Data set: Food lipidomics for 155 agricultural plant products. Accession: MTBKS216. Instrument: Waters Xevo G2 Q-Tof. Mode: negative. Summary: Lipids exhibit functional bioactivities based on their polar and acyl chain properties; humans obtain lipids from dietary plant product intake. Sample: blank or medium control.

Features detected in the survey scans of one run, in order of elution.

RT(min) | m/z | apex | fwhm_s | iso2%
1.51 | 257.824 | 3.4e2 | 3 | -
1.51 | 122.893 | 3.6e2 | 3 | -
1.51 | 107.027 | 2.5e2 | 2 | -
1.51 | 216.883 | 1.7e2 | 2 | -
1.52 | 162.838 | 3.8e2 | 1 | -
1.52 | 320.717 | 2.9e2 | 3 | -
1.52 | 102.949 | 1.6e2 | 5 | -
1.52 | 137.009 | 1.6e2 | 2 | -
1.53 | 252.995 | 3.6e2 | 2 | -
1.53 | 199.807 | 2.2e2 | 3 | -
1.53 | 255.822 | 2.0e2 | 3 | -
1.53 | 149.914 | 2.0e2 | 4 | -
1.54 | 221.842 | 3.9e2 | 2 | -
1.54 | 139.050 | 1.3e2 | 3 | -
1.55 | 144.883 | 2.1e2 | 3 | -
1.55 | 146.939 | 1.4e2 | 2 | -
1.55 | 164.833 | 2.5e2 | 2 | -
1.55 | 182.927 | 1.7e2 | 2 | -
1.56 | 134.867 | 2.3e2 | 5 | -
1.56 | 132.869 | 1.4e2 | 2 | -
1.56 | 669.444 | 1.5e2 | 3 | -
1.56 | 143.867 | 4.1e2 | 2 | -
1.56 | 121.042 | 2.7e2 | 6 | -
1.57 | 123.055 | 2.2e2 | 2 | -
1.57 | 106.040 | 1.9e2 | 4 | -
1.57 | 142.886 | 1.5e2 | 2 | -
1.57 | 263.889 | 2.2e2 | 3 | -
1.57 | 191.858 | 1.8e2 | 2 | -
1.58 | 252.994 | 2.9e2 | 1 | -
1.58 | 341.911 | 1.6e2 | 3 | -
1.58 | 180.922 | 3.2e2 | 3 | -
1.58 | 255.822 | 2.8e2 | 2 | -
1.59 | 243.896 | 3.7e2 | 2 | -
1.60 | 219.847 | 4.1e2 | 2 | -
1.60 | 122.894 | 3.6e2 | 2 | -
1.60 | 144.880 | 3.4e2 | 1 | -
1.60 | 261.893 | 2.4e2 | 1 | -
1.60 | 160.847 | 3.8e2 | 1 | -
1.60 | 199.803 | 2.6e2 | 2 | -
1.60 | 693.451 | 1.9e2 | 2 | -
1.60 | 132.865 | 1.4e2 | 2 | -
1.61 | 102.949 | 3.5e2 | 2 | -
1.62 | 170.884 | 4.3e2 | 2 | -
1.62 | 191.854 | 1.9e2 | 3 | -
1.63 | 320.723 | 1.7e2 | 3 | -
1.63 | 136.054 | 1.6e2 | 1 | -
1.63 | 119.026 | 1.5e2 | 2 | -
1.63 | 243.899 | 4.0e2 | 3 | -
1.63 | 324.713 | 1.9e2 | 3 | -
1.63 | 303.936 | 1.8e2 | 2 | -
1.64 | 149.914 | 2.8e2 | 2 | -
1.65 | 257.817 | 2.2e2 | 5 | -
1.65 | 210.952 | 1.6e2 | 3 | -
1.66 | 164.837 | 3.5e2 | 4 | -
1.66 | 137.009 | 2.9e2 | 5 | -
1.66 | 148.055 | 2.3e2 | 1 | -
1.66 | 199.808 | 3.1e2 | 2 | -
1.66 | 182.922 | 2.5e2 | 3 | -
1.66 | 322.713 | 2.5e2 | 2 | -
1.66 | 142.879 | 2.4e2 | 1 | -
1.67 | 185.864 | 2.6e2 | 1 | -
1.68 | 132.869 | 3.5e2 | 1 | -
1.68 | 142.885 | 1.4e2 | 2 | -
1.68 | 241.905 | 1.9e2 | 3 | -
1.69 | 212.878 | 1.7e2 | 3 | -
1.70 | 144.884 | 2.2e2 | 1 | -
1.70 | 261.893 | 1.6e2 | 2 | -
1.70 | 132.862 | 1.5e2 | 2 | -
1.70 | 255.819 | 2.6e2 | 5 | -
1.70 | 257.819 | 2.1e2 | 2 | -
1.71 | 170.877 | 4.3e2 | 2 | -
1.71 | 142.881 | 2.2e2 | 4 | -
1.71 | 180.923 | 2.4e2 | 3 | -
1.71 | 241.897 | 2.9e2 | 2 | -
1.71 | 199.804 | 2.6e2 | 3 | -
1.71 | 164.839 | 1.8e2 | 1 | -
1.72 | 216.878 | 3.5e2 | 2 | -
1.73 | 106.044 | 2.1e2 | 2 | -
1.73 | 121.038 | 1.8e2 | 2 | -
1.73 | 261.892 | 1.4e2 | 1 | -
1.74 | 144.880 | 2.6e2 | 4 | -
1.74 | 107.025 | 2.3e2 | 9 | -
1.75 | 243.897 | 2.9e2 | 4 | -
1.75 | 170.882 | 2.7e2 | 2 | -
1.75 | 297.870 | 2.4e2 | 2 | -
1.76 | 122.896 | 3.3e2 | 5 | -
1.76 | 243.901 | 3.0e2 | 2 | -
1.76 | 106.040 | 2.1e2 | 1 | -
1.76 | 148.054 | 2.4e2 | 2 | -
1.76 | 299.200 | 1.7e2 | 2 | -
1.77 | 210.947 | 2.6e2 | 2 | -
1.77 | 134.863 | 1.6e2 | 4 | -
1.77 | 146.940 | 1.5e2 | 2 | -
1.79 | 170.888 | 3.7e2 | 3 | -
1.79 | 164.838 | 2.5e2 | 2 | -
1.79 | 255.825 | 1.9e2 | 2 | -
1.79 | 322.712 | 3.5e2 | 7 | -
1.80 | 339.202 | 3.2e2 | 4 | -
1.80 | 191.855 | 2.2e2 | 2 | -
1.81 | 137.008 | 2.9e2 | 4 | -
